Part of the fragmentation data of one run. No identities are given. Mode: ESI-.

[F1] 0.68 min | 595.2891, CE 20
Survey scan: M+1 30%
dominant (20-100%): 291.199 285.072 107.049 195.992 79.957 182.048 292.067 303.080 481.168 128.035

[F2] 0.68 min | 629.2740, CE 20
dominant (20-100%): 325.064 325.182 285.072
intermediate (5-20%): 174.037 136.032 168.028 326.185 326.065 195.987 267.030

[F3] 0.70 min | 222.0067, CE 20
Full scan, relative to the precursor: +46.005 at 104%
dominant (20-100%): 79.956 106.980 98.070 124.006 114.055 181.135 135.013 180.813 70.035
intermediate (5-20%): 140.033

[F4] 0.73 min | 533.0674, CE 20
dominant (20-100%): 120.899 236.101 376.408 113.023 135.045 179.074 194.046 112.982 256.042 110.982

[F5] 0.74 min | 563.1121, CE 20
dominant (20-100%): 175.074 125.060 275.112 120.901 161.044 141.055 137.092 192.992 101.024 118.990

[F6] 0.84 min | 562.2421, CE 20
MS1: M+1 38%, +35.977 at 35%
dominant (20-100%): 562.240 85.025 179.069 112.985 156.991 285.180 167.030 239.164 60.015 329.827

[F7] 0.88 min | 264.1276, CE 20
dominant (20-100%): 80.965 172.026 43.001 121.029 162.065
intermediate (5-20%): 187.076 198.907 41.997 133.102 133.070

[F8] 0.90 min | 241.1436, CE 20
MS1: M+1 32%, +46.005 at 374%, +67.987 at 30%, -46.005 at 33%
dominant (20-100%): 155.103 223.168 159.114 67.979 197.117 106.948 173.849 41.005 153.084 149.056

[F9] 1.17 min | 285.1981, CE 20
dominant (20-100%): 59.013
intermediate (5-20%): 155.071 226.099 225.161 267.231 155.142 171.124 223.200 210.757 125.076

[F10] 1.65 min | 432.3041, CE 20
dominant (20-100%): 59.014
intermediate (5-20%): 173.075 334.935 249.797 386.308 251.167 394.334 388.202 333.203 123.847

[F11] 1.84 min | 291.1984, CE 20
dominant (20-100%): 291.201 77.038 79.959 85.006 137.874 99.043
intermediate (5-20%): 107.997

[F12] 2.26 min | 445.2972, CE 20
dominant (20-100%): 445.297 419.254 409.253 133.142 373.313 305.675 401.303 288.215 168.112 443.327

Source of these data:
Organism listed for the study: Mesocricetus auratus
Mass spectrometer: Agilent 6545 QTOF
This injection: material: Brain; chromatography: Reversed phase; Agilent InfinityLab Poroshell 120 EC-C18 (100 x 3mm,2.7um)
Project: Advanced Lipidomics Using UHPLC-ESI-QTOF-MS/MS Reveals Novel Lipids in Hibernating Syrian Hamsters
